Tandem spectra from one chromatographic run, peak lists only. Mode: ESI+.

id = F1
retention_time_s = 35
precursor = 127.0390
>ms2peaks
ion at 82.064, 6
ion at 84.959, 33
ion at 102.971, 6
ion at 103.955, 5
ion at 109.038, 4
ion at 115.941, 3
ion at 120.026, 4
ion at 120.982, 3
ion at 127.038, 100

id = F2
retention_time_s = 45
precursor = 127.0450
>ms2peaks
ion at 84.961, 100
ion at 114.969, 29
ion at 120.977, 26

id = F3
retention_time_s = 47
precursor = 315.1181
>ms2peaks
ion at 105.035, 11
ion at 106.040, 8
ion at 149.059, 100
ion at 150.067, 12
ion at 151.071, 8
ion at 174.896, 7
ion at 209.005, 8
ion at 237.095, 8
ion at 255.100, 8
ion at 288.150, 9

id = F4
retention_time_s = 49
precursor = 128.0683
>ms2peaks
ion at 81.071, 46
ion at 82.068, 88
ion at 86.020, 88
ion at 114.025, 100
ion at 128.069, 88

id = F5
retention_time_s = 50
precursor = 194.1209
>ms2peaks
ion at 84.960, 47
ion at 100.044, 38
ion at 116.975, 47
ion at 117.998, 70
ion at 119.088, 50
ion at 135.043, 100
ion at 139.066, 64
ion at 140.031, 36
ion at 161.959, 47
ion at 170.977, 59

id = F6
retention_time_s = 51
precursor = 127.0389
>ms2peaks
ion at 81.033, 3
ion at 84.961, 40
ion at 102.971, 6
ion at 127.038, 100

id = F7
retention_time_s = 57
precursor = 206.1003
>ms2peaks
ion at 118.066, 24
ion at 132.080, 11
ion at 143.070, 19
ion at 144.083, 25
ion at 146.059, 49
ion at 159.092, 13
ion at 170.064, 17
ion at 176.996, 12
ion at 188.070, 100
ion at 189.082, 18

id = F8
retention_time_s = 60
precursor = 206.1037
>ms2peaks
ion at 105.035, 9
ion at 132.080, 9
ion at 144.081, 7
ion at 146.061, 70
ion at 159.090, 11
ion at 160.101, 7
ion at 170.060, 10
ion at 181.947, 8
ion at 188.070, 100
ion at 189.074, 34

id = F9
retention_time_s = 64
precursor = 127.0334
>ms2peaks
ion at 84.961, 100
ion at 102.970, 85
ion at 116.976, 20
ion at 120.980, 25
ion at 124.054, 25

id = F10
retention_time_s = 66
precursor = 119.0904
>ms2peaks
ion at 96.975, 23
ion at 96.994, 24
ion at 97.028, 22
ion at 107.972, 18
ion at 119.090, 100

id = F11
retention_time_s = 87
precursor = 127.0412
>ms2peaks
ion at 83.089, 8
ion at 84.960, 50
ion at 102.970, 15
ion at 109.027, 6
ion at 111.044, 5
ion at 116.001, 5
ion at 127.038, 100

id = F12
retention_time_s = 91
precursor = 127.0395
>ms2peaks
ion at 82.068, 10
ion at 84.959, 31
ion at 97.027, 5
ion at 97.990, 6
ion at 99.042, 7
ion at 102.971, 4
ion at 109.047, 4
ion at 110.059, 6
ion at 115.998, 6
ion at 127.039, 100

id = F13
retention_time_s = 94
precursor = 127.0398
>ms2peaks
ion at 84.961, 43
ion at 98.982, 4
ion at 99.003, 4
ion at 99.042, 4
ion at 110.062, 3
ion at 111.872, 5
ion at 116.976, 4
ion at 120.953, 2
ion at 120.984, 4
ion at 127.040, 100

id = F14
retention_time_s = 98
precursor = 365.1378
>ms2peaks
ion at 134.087, 86
ion at 153.054, 59
ion at 247.930, 77
ion at 269.896, 68
ion at 270.899, 57
ion at 322.941, 61
ion at 335.072, 64
ion at 337.206, 100
ion at 340.225, 93
ion at 342.899, 64

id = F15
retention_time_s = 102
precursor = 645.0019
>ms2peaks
ion at 265.041, 67
ion at 334.317, 100
ion at 351.402, 83
ion at 355.869, 69
ion at 459.560, 72
ion at 468.494, 75
ion at 468.884, 78
ion at 486.561, 64
ion at 492.816, 69
ion at 565.164, 67

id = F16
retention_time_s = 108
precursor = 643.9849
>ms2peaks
ion at 356.834, 80
ion at 392.388, 100
ion at 408.778, 85
ion at 432.373, 95
ion at 458.389, 95
ion at 489.911, 80
ion at 531.433, 85
ion at 540.539, 100
ion at 583.807, 88
ion at 586.229, 83

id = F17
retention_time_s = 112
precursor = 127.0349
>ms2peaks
ion at 84.960, 33
ion at 102.967, 6
ion at 114.026, 6
ion at 127.039, 100

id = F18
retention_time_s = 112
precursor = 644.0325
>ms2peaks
ion at 244.882, 83
ion at 290.134, 100
ion at 332.987, 94
ion at 468.972, 89
ion at 502.391, 94
ion at 521.066, 77
ion at 530.367, 91
ion at 538.251, 97
ion at 554.723, 86
ion at 602.044, 97

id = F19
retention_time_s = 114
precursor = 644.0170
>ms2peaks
ion at 188.834, 6
ion at 403.878, 10
ion at 425.990, 5
ion at 462.948, 8
ion at 493.987, 5
ion at 505.429, 7
ion at 514.538, 5
ion at 545.074, 5
ion at 549.795, 6
ion at 644.008, 100

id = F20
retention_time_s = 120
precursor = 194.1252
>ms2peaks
ion at 120.968, 34
ion at 135.045, 100
ion at 135.079, 33
ion at 151.050, 41
ion at 154.945, 46
ion at 156.005, 59
ion at 162.035, 43
ion at 170.979, 47

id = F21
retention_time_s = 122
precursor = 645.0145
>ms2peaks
ion at 97.966, 67
ion at 296.898, 67
ion at 337.108, 74
ion at 339.161, 81
ion at 517.727, 67
ion at 518.051, 67
ion at 551.725, 100
ion at 557.772, 74
ion at 596.837, 74
ion at 608.445, 81

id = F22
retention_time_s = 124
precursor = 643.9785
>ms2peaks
ion at 205.092, 58
ion at 230.928, 72
ion at 281.971, 77
ion at 350.809, 65
ion at 418.864, 70
ion at 445.092, 65
ion at 465.852, 63
ion at 500.555, 100
ion at 530.025, 60
ion at 572.909, 58

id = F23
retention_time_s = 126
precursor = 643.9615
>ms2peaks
ion at 295.838, 60
ion at 411.910, 72
ion at 432.835, 72
ion at 526.027, 86
ion at 564.973, 70
ion at 565.016, 91
ion at 593.063, 91
ion at 597.996, 60
ion at 622.038, 60
ion at 641.801, 100

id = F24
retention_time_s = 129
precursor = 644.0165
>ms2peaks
ion at 305.367, 15
ion at 320.939, 12
ion at 329.068, 9
ion at 399.068, 8
ion at 432.837, 10
ion at 465.887, 11
ion at 495.430, 13
ion at 531.932, 8
ion at 562.924, 10
ion at 644.014, 100

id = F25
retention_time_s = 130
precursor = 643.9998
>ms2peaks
ion at 245.220, 61
ion at 349.272, 59
ion at 364.737, 68
ion at 374.963, 100
ion at 401.188, 68
ion at 411.072, 64
ion at 502.817, 66
ion at 523.923, 100
ion at 527.358, 80
ion at 602.033, 64

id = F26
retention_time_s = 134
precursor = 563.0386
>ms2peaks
ion at 271.033, 19
ion at 273.033, 9
ion at 293.013, 100
ion at 294.019, 17
ion at 295.014, 12
ion at 311.030, 10
ion at 363.013, 14
ion at 430.051, 8
ion at 433.058, 9
ion at 499.521, 9

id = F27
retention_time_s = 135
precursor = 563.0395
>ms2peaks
ion at 254.998, 5
ion at 272.002, 5
ion at 293.014, 100
ion at 294.008, 16
ion at 295.017, 6
ion at 311.021, 14
ion at 326.991, 7
ion at 344.997, 5
ion at 440.070, 6
ion at 452.713, 7

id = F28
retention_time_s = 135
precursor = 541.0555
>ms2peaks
ion at 156.011, 36
ion at 245.733, 4
ion at 270.926, 4
ion at 270.977, 5
ion at 271.030, 100
ion at 272.033, 13
ion at 273.033, 6
ion at 274.027, 4
ion at 290.015, 4
ion at 401.942, 6

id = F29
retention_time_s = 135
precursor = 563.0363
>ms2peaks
ion at 213.988, 7
ion at 271.035, 11
ion at 293.012, 100
ion at 294.011, 8
ion at 295.012, 7
ion at 311.021, 14
ion at 333.205, 8
ion at 448.973, 11
ion at 491.971, 11
ion at 525.459, 13

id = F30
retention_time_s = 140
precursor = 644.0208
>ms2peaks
ion at 247.940, 74
ion at 287.991, 61
ion at 307.006, 87
ion at 338.025, 72
ion at 467.889, 70
ion at 475.910, 72
ion at 478.955, 67
ion at 482.325, 70
ion at 533.753, 72
ion at 641.009, 100

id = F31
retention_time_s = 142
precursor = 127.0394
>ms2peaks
ion at 84.960, 33
ion at 102.971, 14
ion at 104.973, 8
ion at 105.037, 11
ion at 108.043, 6
ion at 120.981, 18
ion at 127.039, 100

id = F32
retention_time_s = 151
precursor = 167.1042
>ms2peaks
ion at 84.961, 45
ion at 97.995, 9
ion at 102.971, 18
ion at 112.967, 10
ion at 125.069, 9
ion at 125.988, 22
ion at 143.995, 52
ion at 151.011, 13
ion at 162.010, 28
ion at 167.106, 100

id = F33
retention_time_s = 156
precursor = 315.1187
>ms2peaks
ion at 79.056, 7
ion at 105.032, 10
ion at 142.952, 5
ion at 149.060, 100
ion at 150.064, 14
ion at 191.017, 5
ion at 201.013, 5
ion at 232.928, 4
ion at 249.880, 6
ion at 294.075, 4

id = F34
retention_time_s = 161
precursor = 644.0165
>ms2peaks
ion at 302.931, 11
ion at 304.974, 12
ion at 320.051, 11
ion at 477.014, 11
ion at 535.015, 11
ion at 542.576, 12
ion at 597.373, 13
ion at 607.773, 12
ion at 622.038, 16
ion at 644.012, 100

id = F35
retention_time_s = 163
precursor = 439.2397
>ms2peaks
ion at 147.045, 96
ion at 204.099, 42
ion at 218.120, 20
ion at 221.126, 19
ion at 275.180, 21
ion at 292.201, 100
ion at 293.202, 17
ion at 421.217, 17
ion at 422.224, 16
ion at 439.240, 44

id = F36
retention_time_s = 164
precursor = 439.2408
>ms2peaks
ion at 147.042, 81
ion at 204.102, 70
ion at 221.120, 21
ion at 275.176, 30
ion at 292.202, 100
ion at 293.205, 64
ion at 355.302, 20
ion at 357.871, 19
ion at 402.961, 18
ion at 439.244, 75

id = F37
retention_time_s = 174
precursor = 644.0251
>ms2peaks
ion at 162.051, 71
ion at 180.936, 80
ion at 292.976, 74
ion at 311.095, 86
ion at 442.786, 80
ion at 457.035, 80
ion at 468.815, 71
ion at 511.891, 94
ion at 551.363, 80
ion at 622.020, 100

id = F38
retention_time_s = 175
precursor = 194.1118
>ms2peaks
ion at 95.053, 58
ion at 115.118, 100
ion at 126.034, 97
ion at 135.042, 60
ion at 157.074, 85
ion at 165.977, 85
ion at 171.014, 77
ion at 180.962, 75
ion at 188.964, 47
ion at 190.957, 50

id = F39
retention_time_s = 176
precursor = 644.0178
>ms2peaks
ion at 183.103, 7
ion at 193.026, 11
ion at 359.207, 7
ion at 379.707, 9
ion at 421.935, 10
ion at 434.760, 7
ion at 486.133, 7
ion at 555.631, 8
ion at 641.507, 7
ion at 644.010, 100

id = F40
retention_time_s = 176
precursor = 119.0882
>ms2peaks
ion at 97.007, 16
ion at 119.088, 100

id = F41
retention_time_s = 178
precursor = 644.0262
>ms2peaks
ion at 139.036, 71
ion at 388.440, 79
ion at 402.831, 71
ion at 448.966, 83
ion at 475.549, 100
ion at 492.029, 79
ion at 494.918, 93
ion at 498.417, 88
ion at 506.453, 81
ion at 606.578, 88

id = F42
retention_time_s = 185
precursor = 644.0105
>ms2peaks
ion at 303.909, 7
ion at 382.883, 7
ion at 413.452, 8
ion at 452.121, 8
ion at 471.930, 9
ion at 490.163, 9
ion at 530.550, 11
ion at 588.801, 8
ion at 614.359, 8
ion at 644.016, 100

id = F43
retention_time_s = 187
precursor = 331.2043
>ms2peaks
ion at 101.975, 9
ion at 149.060, 81
ion at 285.939, 9
ion at 293.047, 12
ion at 295.192, 9
ion at 298.974, 9
ion at 317.133, 9
ion at 329.193, 17
ion at 329.250, 13
ion at 331.206, 100

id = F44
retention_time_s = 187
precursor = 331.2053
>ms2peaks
ion at 86.100, 4
ion at 149.057, 8
ion at 176.994, 5
ion at 203.018, 3
ion at 204.021, 4
ion at 245.075, 3
ion at 256.073, 3
ion at 281.008, 4
ion at 329.192, 14
ion at 331.209, 100

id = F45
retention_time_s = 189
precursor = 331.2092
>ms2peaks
ion at 149.057, 7
ion at 183.913, 3
ion at 185.010, 3
ion at 187.063, 3
ion at 238.931, 3
ion at 284.954, 3
ion at 285.003, 3
ion at 290.953, 3
ion at 329.195, 10
ion at 331.209, 100

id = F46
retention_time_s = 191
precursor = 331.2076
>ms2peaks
ion at 149.058, 26
ion at 195.040, 5
ion at 198.020, 5
ion at 218.074, 5
ion at 279.951, 4
ion at 281.064, 6
ion at 290.966, 5
ion at 299.064, 6
ion at 329.189, 11
ion at 331.209, 100

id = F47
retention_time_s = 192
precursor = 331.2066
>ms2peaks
ion at 149.059, 29
ion at 215.017, 7
ion at 231.939, 9
ion at 237.940, 6
ion at 253.131, 8
ion at 301.670, 8
ion at 302.127, 7
ion at 325.806, 11
ion at 329.191, 19
ion at 331.207, 100

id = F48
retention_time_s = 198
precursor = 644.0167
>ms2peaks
ion at 282.972, 8
ion at 318.984, 9
ion at 404.902, 8
ion at 407.049, 8
ion at 425.832, 8
ion at 455.412, 11
ion at 536.302, 9
ion at 570.192, 15
ion at 607.757, 9
ion at 644.010, 100

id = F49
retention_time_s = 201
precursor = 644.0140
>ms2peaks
ion at 269.944, 9
ion at 289.897, 9
ion at 356.987, 9
ion at 367.000, 7
ion at 426.883, 7
ion at 460.082, 10
ion at 484.497, 8
ion at 540.795, 9
ion at 641.172, 8
ion at 644.013, 100

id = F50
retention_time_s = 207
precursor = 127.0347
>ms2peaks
ion at 81.029, 9
ion at 84.960, 100
ion at 85.962, 9
ion at 102.970, 18
ion at 108.030, 9
ion at 109.966, 7

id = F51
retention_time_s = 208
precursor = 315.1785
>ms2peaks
ion at 127.977, 8
ion at 149.061, 100
ion at 150.064, 18
ion at 212.131, 11
ion at 231.028, 11
ion at 244.016, 10
ion at 263.074, 8
ion at 271.154, 9
ion at 278.995, 12
ion at 313.163, 11

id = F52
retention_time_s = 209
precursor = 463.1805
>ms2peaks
ion at 202.952, 63
ion at 209.004, 85
ion at 268.988, 100
ion at 272.941, 71
ion at 281.062, 68
ion at 343.108, 66
ion at 352.007, 63
ion at 371.057, 90
ion at 380.173, 83
ion at 422.350, 76

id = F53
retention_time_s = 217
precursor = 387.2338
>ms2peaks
ion at 210.115, 10
ion at 218.921, 8
ion at 234.025, 8
ion at 245.028, 8
ion at 302.218, 13
ion at 326.974, 12
ion at 353.251, 14
ion at 365.083, 9
ion at 371.253, 12
ion at 387.236, 100

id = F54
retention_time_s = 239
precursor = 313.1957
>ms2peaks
ion at 85.029, 9
ion at 149.059, 78
ion at 167.042, 8
ion at 170.055, 10
ion at 214.875, 9
ion at 214.926, 8
ion at 236.939, 8
ion at 244.133, 8
ion at 274.840, 10
ion at 313.199, 100

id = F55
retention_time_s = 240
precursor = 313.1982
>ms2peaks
ion at 149.061, 100
ion at 170.118, 8
ion at 205.057, 8
ion at 239.938, 9
ion at 245.937, 7
ion at 250.904, 8
ion at 263.085, 8
ion at 278.165, 15
ion at 289.104, 8
ion at 313.196, 79

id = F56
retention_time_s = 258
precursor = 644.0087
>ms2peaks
ion at 145.051, 10
ion at 189.019, 9
ion at 274.058, 10
ion at 326.899, 10
ion at 398.304, 14
ion at 549.871, 9
ion at 576.943, 10
ion at 583.341, 9
ion at 590.936, 9
ion at 644.010, 100

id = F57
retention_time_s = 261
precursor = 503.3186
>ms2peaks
ion at 156.061, 8
ion at 162.973, 8
ion at 175.132, 8
ion at 244.093, 9
ion at 327.078, 12
ion at 345.029, 8
ion at 392.451, 10
ion at 403.999, 8
ion at 440.980, 8
ion at 503.319, 100

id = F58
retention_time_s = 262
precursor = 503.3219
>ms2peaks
ion at 124.081, 8
ion at 282.881, 6
ion at 301.863, 9
ion at 339.873, 8
ion at 340.099, 8
ion at 347.068, 6
ion at 355.211, 6
ion at 366.876, 6
ion at 370.066, 6
ion at 503.317, 100

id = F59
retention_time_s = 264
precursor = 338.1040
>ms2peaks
ion at 177.024, 64
ion at 179.158, 50
ion at 186.894, 52
ion at 196.908, 62
ion at 223.038, 55
ion at 255.082, 71
ion at 258.068, 50
ion at 272.935, 100
ion at 284.960, 57
ion at 311.034, 67

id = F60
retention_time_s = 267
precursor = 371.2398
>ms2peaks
ion at 135.117, 8
ion at 163.111, 13
ion at 203.177, 8
ion at 247.935, 9
ion at 304.050, 13
ion at 307.989, 9
ion at 328.003, 10
ion at 328.736, 14
ion at 346.005, 11
ion at 371.241, 100

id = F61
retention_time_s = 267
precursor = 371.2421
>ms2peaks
ion at 183.952, 15
ion at 209.955, 9
ion at 245.213, 8
ion at 252.086, 11
ion at 263.076, 9
ion at 293.954, 8
ion at 349.007, 9
ion at 350.010, 12
ion at 357.283, 14
ion at 371.240, 100

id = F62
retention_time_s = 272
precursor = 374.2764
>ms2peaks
ion at 185.133, 8
ion at 213.163, 11
ion at 227.179, 8
ion at 239.178, 6
ion at 245.154, 6
ion at 247.166, 7
ion at 254.202, 6
ion at 255.208, 7
ion at 355.262, 100
ion at 356.268, 26

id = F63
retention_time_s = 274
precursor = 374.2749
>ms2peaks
ion at 171.115, 8
ion at 195.125, 7
ion at 199.153, 15
ion at 213.161, 12
ion at 239.178, 7
ion at 241.194, 8
ion at 293.241, 6
ion at 328.003, 7
ion at 355.264, 100
ion at 356.267, 18

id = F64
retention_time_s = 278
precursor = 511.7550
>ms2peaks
ion at 177.164, 8
ion at 279.036, 11
ion at 425.092, 8
ion at 481.086, 18
ion at 491.253, 8
ion at 491.750, 15
ion at 500.248, 100
ion at 500.750, 45
ion at 501.249, 24
ion at 511.759, 8

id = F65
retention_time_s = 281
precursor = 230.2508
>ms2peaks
ion at 160.050, 9
ion at 166.171, 12
ion at 179.001, 6
ion at 194.116, 12
ion at 205.048, 9
ion at 209.950, 10
ion at 217.099, 7
ion at 230.248, 100

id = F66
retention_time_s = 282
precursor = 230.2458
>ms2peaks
ion at 112.990, 9
ion at 149.063, 8
ion at 177.024, 10
ion at 197.005, 8
ion at 212.238, 9
ion at 213.091, 10
ion at 213.901, 8
ion at 219.021, 16
ion at 225.949, 8
ion at 230.248, 100

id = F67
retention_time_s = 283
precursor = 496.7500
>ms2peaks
ion at 145.104, 7
ion at 170.995, 13
ion at 231.026, 12
ion at 323.035, 10
ion at 395.411, 7
ion at 403.210, 11
ion at 485.244, 100
ion at 485.744, 46
ion at 486.239, 10
ion at 496.749, 20

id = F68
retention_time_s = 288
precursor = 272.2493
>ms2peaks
ion at 77.000, 33
ion at 114.910, 34
ion at 198.923, 34
ion at 212.941, 33
ion at 228.959, 34
ion at 247.081, 33
ion at 250.961, 33
ion at 254.245, 100
ion at 255.250, 41
ion at 256.263, 51

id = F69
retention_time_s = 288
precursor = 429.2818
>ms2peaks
ion at 132.979, 8
ion at 190.040, 11
ion at 216.103, 8
ion at 332.964, 9
ion at 354.119, 8
ion at 370.013, 8
ion at 392.057, 9
ion at 409.792, 10
ion at 413.242, 8
ion at 429.287, 100

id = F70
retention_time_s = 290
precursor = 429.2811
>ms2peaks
ion at 183.018, 9
ion at 212.067, 7
ion at 226.010, 7
ion at 237.152, 11
ion at 258.078, 7
ion at 270.889, 7
ion at 322.077, 8
ion at 360.914, 7
ion at 427.185, 8
ion at 429.283, 100

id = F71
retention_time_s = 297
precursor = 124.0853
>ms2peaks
ion at 80.050, 5
ion at 105.032, 5
ion at 116.969, 6
ion at 122.084, 6
ion at 124.087, 100

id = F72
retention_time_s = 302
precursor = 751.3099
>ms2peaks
ion at 337.121, 18
ion at 346.050, 11
ion at 385.829, 11
ion at 437.138, 11
ion at 437.192, 100
ion at 438.191, 44
ion at 485.874, 12
ion at 497.504, 14
ion at 691.035, 11
ion at 707.032, 12

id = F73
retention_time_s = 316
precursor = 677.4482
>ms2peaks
ion at 214.878, 8
ion at 214.924, 7
ion at 492.877, 13
ion at 537.487, 10
ion at 549.170, 8
ion at 581.033, 10
ion at 608.992, 8
ion at 631.927, 9
ion at 634.043, 9
ion at 677.453, 100

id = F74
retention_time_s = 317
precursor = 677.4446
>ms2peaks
ion at 232.887, 8
ion at 337.256, 9
ion at 365.126, 13
ion at 410.297, 8
ion at 423.215, 9
ion at 541.188, 8
ion at 580.057, 8
ion at 604.949, 9
ion at 615.033, 10
ion at 677.447, 100

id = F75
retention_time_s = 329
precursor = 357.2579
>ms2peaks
ion at 75.028, 9
ion at 95.015, 7
ion at 95.081, 6
ion at 131.002, 7
ion at 239.156, 7
ion at 257.036, 7
ion at 274.887, 11
ion at 300.931, 6
ion at 355.274, 14
ion at 357.263, 100

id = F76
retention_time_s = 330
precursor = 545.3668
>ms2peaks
ion at 117.098, 11
ion at 268.037, 9
ion at 318.959, 11
ion at 351.064, 10
ion at 352.904, 9
ion at 452.023, 11
ion at 466.122, 9
ion at 491.333, 9
ion at 537.268, 10
ion at 545.366, 100

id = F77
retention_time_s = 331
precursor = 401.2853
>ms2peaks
ion at 133.059, 24
ion at 133.965, 10
ion at 159.010, 9
ion at 261.060, 9
ion at 315.030, 11
ion at 341.714, 9
ion at 377.839, 9
ion at 392.290, 13
ion at 399.305, 33
ion at 401.289, 100

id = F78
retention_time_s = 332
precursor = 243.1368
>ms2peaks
ion at 181.194, 9
ion at 183.099, 5
ion at 186.980, 5
ion at 205.112, 6
ion at 217.961, 6
ion at 223.017, 7
ion at 226.939, 8
ion at 234.137, 6
ion at 236.091, 5
ion at 243.136, 100

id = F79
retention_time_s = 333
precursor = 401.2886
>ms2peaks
ion at 179.003, 6
ion at 203.123, 6
ion at 219.951, 5
ion at 220.967, 5
ion at 360.235, 5
ion at 366.998, 7
ion at 378.974, 6
ion at 399.170, 6
ion at 399.310, 13
ion at 401.287, 100

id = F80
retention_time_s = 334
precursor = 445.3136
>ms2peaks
ion at 117.981, 7
ion at 274.970, 8
ion at 322.907, 8
ion at 326.110, 12
ion at 339.293, 8
ion at 341.029, 14
ion at 391.026, 12
ion at 409.276, 8
ion at 416.050, 8
ion at 445.317, 100

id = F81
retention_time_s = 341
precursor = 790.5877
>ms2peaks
ion at 184.068, 46
ion at 189.108, 27
ion at 202.010, 22
ion at 233.171, 24
ion at 294.112, 23
ion at 328.181, 23
ion at 377.862, 31
ion at 552.952, 31
ion at 784.899, 23
ion at 790.583, 100

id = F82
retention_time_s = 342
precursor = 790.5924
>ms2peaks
ion at 140.072, 18
ion at 175.136, 18
ion at 184.070, 41
ion at 321.219, 19
ion at 407.298, 17
ion at 487.309, 17
ion at 629.172, 20
ion at 651.409, 19
ion at 683.431, 17
ion at 790.591, 100

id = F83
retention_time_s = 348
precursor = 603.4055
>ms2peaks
ion at 275.081, 10
ion at 336.697, 7
ion at 341.305, 10
ion at 343.315, 8
ion at 397.076, 7
ion at 405.051, 8
ion at 406.229, 9
ion at 408.107, 8
ion at 561.357, 11
ion at 603.406, 100

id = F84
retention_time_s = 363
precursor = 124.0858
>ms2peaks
ion at 83.065, 8
ion at 97.075, 6
ion at 105.944, 8
ion at 124.087, 100

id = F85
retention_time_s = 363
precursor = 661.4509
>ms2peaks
ion at 358.933, 9
ion at 365.154, 12
ion at 391.728, 9
ion at 445.292, 9
ion at 466.274, 9
ion at 497.148, 11
ion at 531.001, 10
ion at 570.678, 18
ion at 620.940, 11
ion at 661.456, 100

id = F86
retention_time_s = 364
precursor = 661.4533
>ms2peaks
ion at 141.105, 10
ion at 217.029, 10
ion at 217.952, 11
ion at 233.019, 8
ion at 327.937, 9
ion at 377.192, 9
ion at 611.110, 10
ion at 619.388, 13
ion at 643.443, 10
ion at 661.453, 100

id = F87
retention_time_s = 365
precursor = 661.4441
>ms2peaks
ion at 158.108, 9
ion at 181.982, 9
ion at 301.989, 11
ion at 326.935, 9
ion at 412.842, 13
ion at 456.157, 10
ion at 479.249, 10
ion at 551.050, 9
ion at 619.404, 17
ion at 661.453, 100

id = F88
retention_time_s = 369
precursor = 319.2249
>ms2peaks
ion at 169.045, 3
ion at 172.977, 5
ion at 190.930, 4
ion at 213.108, 6
ion at 252.943, 6
ion at 289.130, 4
ion at 297.170, 8
ion at 298.177, 4
ion at 317.115, 4
ion at 319.224, 100

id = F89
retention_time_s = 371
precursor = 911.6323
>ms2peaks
ion at 184.071, 3
ion at 211.966, 3
ion at 286.996, 4
ion at 289.197, 4
ion at 299.165, 3
ion at 345.744, 4
ion at 658.923, 3
ion at 791.043, 5
ion at 893.129, 3
ion at 911.630, 100

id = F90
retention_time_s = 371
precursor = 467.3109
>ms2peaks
ion at 117.088, 9
ion at 171.008, 8
ion at 219.086, 11
ion at 246.106, 8
ion at 294.310, 8
ion at 327.291, 8
ion at 348.186, 13
ion at 389.249, 8
ion at 435.784, 9
ion at 467.306, 100

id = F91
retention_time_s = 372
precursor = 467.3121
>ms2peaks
ion at 104.107, 17
ion at 191.020, 10
ion at 207.055, 8
ion at 236.054, 13
ion at 294.306, 8
ion at 306.992, 11
ion at 361.003, 8
ion at 401.205, 8
ion at 441.498, 16
ion at 467.308, 100

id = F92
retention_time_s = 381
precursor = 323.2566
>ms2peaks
ion at 83.050, 6
ion at 83.087, 6
ion at 109.103, 6
ion at 149.012, 6
ion at 247.247, 11
ion at 265.248, 10
ion at 283.263, 16
ion at 284.272, 6
ion at 285.178, 11
ion at 323.255, 100

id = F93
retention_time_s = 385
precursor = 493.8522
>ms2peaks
ion at 104.109, 26
ion at 124.999, 8
ion at 140.060, 12
ion at 184.074, 100
ion at 186.120, 8
ion at 225.106, 9
ion at 370.144, 11
ion at 375.254, 12
ion at 465.518, 7
ion at 478.337, 12

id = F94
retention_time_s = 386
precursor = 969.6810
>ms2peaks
ion at 226.014, 7
ion at 263.158, 8
ion at 280.052, 7
ion at 357.229, 6
ion at 417.042, 7
ion at 427.037, 6
ion at 581.425, 6
ion at 762.234, 6
ion at 832.172, 6
ion at 969.676, 100

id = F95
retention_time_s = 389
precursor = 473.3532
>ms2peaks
ion at 117.090, 52
ion at 157.128, 46
ion at 161.003, 52
ion at 204.932, 56
ion at 205.071, 62
ion at 229.069, 58
ion at 373.245, 100
ion at 410.913, 50
ion at 418.312, 71
ion at 436.237, 46

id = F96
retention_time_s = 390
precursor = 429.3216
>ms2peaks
ion at 75.045, 10
ion at 158.960, 13
ion at 165.141, 8
ion at 175.014, 8
ion at 276.205, 8
ion at 295.153, 8
ion at 324.134, 7
ion at 353.181, 8
ion at 359.272, 7
ion at 429.319, 100

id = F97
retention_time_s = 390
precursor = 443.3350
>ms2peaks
ion at 147.121, 12
ion at 165.056, 16
ion at 166.053, 8
ion at 166.093, 7
ion at 201.163, 6
ion at 220.116, 6
ion at 275.074, 7
ion at 322.248, 6
ion at 425.294, 8
ion at 443.335, 100

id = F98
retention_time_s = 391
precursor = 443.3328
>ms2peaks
ion at 159.093, 4
ion at 167.010, 5
ion at 203.146, 5
ion at 221.062, 5
ion at 224.033, 7
ion at 246.873, 11
ion at 311.200, 4
ion at 329.199, 5
ion at 383.153, 4
ion at 443.332, 100

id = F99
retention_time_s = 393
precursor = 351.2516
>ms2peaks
ion at 95.011, 16
ion at 117.075, 10
ion at 132.080, 10
ion at 209.081, 10
ion at 216.916, 9
ion at 236.048, 10
ion at 263.872, 10
ion at 267.877, 7
ion at 285.946, 7
ion at 351.250, 100

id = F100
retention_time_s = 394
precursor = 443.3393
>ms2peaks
ion at 101.073, 4
ion at 145.035, 4
ion at 299.190, 5
ion at 335.167, 4
ion at 337.031, 4
ion at 392.328, 4
ion at 419.481, 4
ion at 440.860, 4
ion at 441.228, 4
ion at 443.339, 100

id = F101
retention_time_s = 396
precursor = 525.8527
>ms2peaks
ion at 119.098, 29
ion at 173.020, 40
ion at 327.205, 30
ion at 341.300, 39
ion at 421.276, 28
ion at 509.416, 32
ion at 522.352, 26
ion at 523.096, 26
ion at 523.365, 27
ion at 525.848, 100

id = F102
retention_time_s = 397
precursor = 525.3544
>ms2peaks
ion at 98.984, 20
ion at 104.111, 16
ion at 106.050, 13
ion at 155.013, 11
ion at 184.074, 22
ion at 341.305, 29
ion at 509.412, 20
ion at 510.416, 15
ion at 522.354, 42
ion at 525.351, 100

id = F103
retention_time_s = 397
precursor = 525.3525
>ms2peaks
ion at 106.048, 8
ion at 155.015, 5
ion at 184.071, 12
ion at 341.304, 10
ion at 342.308, 7
ion at 353.027, 4
ion at 510.413, 9
ion at 522.357, 24
ion at 523.345, 6
ion at 525.352, 100

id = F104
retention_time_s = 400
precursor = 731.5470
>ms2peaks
ion at 243.143, 4
ion at 337.206, 5
ion at 374.260, 26
ion at 374.763, 13
ion at 375.263, 4
ion at 377.268, 100
ion at 378.271, 23
ion at 379.274, 4
ion at 551.401, 6
ion at 551.903, 7

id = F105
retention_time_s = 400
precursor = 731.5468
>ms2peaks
ion at 243.145, 3
ion at 337.205, 5
ion at 374.260, 26
ion at 374.761, 13
ion at 375.262, 4
ion at 377.268, 100
ion at 378.271, 23
ion at 379.276, 3
ion at 551.399, 7
ion at 551.902, 7

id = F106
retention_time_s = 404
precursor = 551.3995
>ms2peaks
ion at 149.015, 8
ion at 197.120, 9
ion at 206.126, 12
ion at 319.195, 7
ion at 337.206, 33
ion at 338.213, 6
ion at 355.216, 7
ion at 374.260, 100
ion at 374.762, 63
ion at 375.262, 7

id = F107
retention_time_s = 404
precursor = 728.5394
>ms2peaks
ion at 337.207, 6
ion at 374.260, 24
ion at 374.761, 12
ion at 375.262, 3
ion at 377.267, 100
ion at 378.270, 15
ion at 551.399, 11
ion at 551.902, 8
ion at 552.403, 3

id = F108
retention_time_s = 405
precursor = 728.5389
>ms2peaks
ion at 337.206, 7
ion at 374.259, 26
ion at 374.761, 14
ion at 375.261, 3
ion at 377.267, 100
ion at 378.271, 15
ion at 551.400, 13
ion at 551.901, 10
ion at 552.402, 3

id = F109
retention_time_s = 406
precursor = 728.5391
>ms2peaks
ion at 243.145, 2
ion at 337.206, 5
ion at 374.259, 25
ion at 374.761, 9
ion at 375.262, 3
ion at 377.267, 100
ion at 378.270, 16
ion at 551.398, 11
ion at 551.902, 9
ion at 552.399, 2

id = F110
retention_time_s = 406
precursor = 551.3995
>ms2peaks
ion at 149.013, 6
ion at 197.123, 11
ion at 206.125, 8
ion at 319.196, 4
ion at 337.206, 24
ion at 355.217, 4
ion at 374.258, 100
ion at 374.760, 45
ion at 375.262, 12
ion at 551.394, 4

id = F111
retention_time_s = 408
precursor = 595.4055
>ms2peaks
ion at 180.106, 4
ion at 207.081, 4
ion at 247.112, 4
ion at 317.178, 83
ion at 318.182, 15
ion at 319.180, 4
ion at 335.193, 100
ion at 336.191, 24
ion at 353.206, 8
ion at 595.397, 4

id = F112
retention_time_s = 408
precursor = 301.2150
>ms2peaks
ion at 135.073, 6
ion at 143.108, 6
ion at 145.099, 8
ion at 152.090, 7
ion at 159.115, 5
ion at 212.239, 6
ion at 216.104, 7
ion at 246.986, 5
ion at 299.342, 5
ion at 301.213, 100

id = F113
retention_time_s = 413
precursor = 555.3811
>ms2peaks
ion at 102.069, 15
ion at 104.108, 15
ion at 175.128, 18
ion at 184.072, 19
ion at 186.125, 32
ion at 194.026, 16
ion at 369.336, 15
ion at 468.908, 14
ion at 517.198, 17
ion at 555.380, 100

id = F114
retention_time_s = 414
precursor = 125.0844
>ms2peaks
ion at 84.047, 25
ion at 84.960, 34
ion at 115.965, 17
ion at 125.082, 100

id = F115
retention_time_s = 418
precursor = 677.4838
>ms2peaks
ion at 131.032, 10
ion at 184.076, 10
ion at 197.783, 8
ion at 275.082, 9
ion at 537.498, 13
ion at 538.524, 27
ion at 539.535, 11
ion at 634.540, 7
ion at 665.803, 8
ion at 677.483, 100

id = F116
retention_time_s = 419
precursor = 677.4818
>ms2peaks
ion at 184.076, 19
ion at 238.251, 8
ion at 277.044, 8
ion at 454.202, 9
ion at 487.304, 9
ion at 538.517, 18
ion at 578.912, 8
ion at 674.529, 8
ion at 675.318, 10
ion at 677.485, 100

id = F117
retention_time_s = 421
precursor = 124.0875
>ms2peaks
ion at 123.036, 3
ion at 123.095, 16
ion at 124.047, 4
ion at 124.088, 100

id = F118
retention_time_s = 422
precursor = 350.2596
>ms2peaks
ion at 131.002, 8
ion at 223.049, 10
ion at 239.236, 40
ion at 240.149, 6
ion at 313.208, 7
ion at 313.276, 33
ion at 314.286, 9
ion at 331.220, 14
ion at 331.284, 8
ion at 350.259, 100

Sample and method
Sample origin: Homo sapiens
MS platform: impact
Clinical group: healthy
Material: feces
Extract: ethanol-water (9:1)
Method: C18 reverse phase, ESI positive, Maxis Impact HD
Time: day 12
Dataset: Malawi Legume Study
Repository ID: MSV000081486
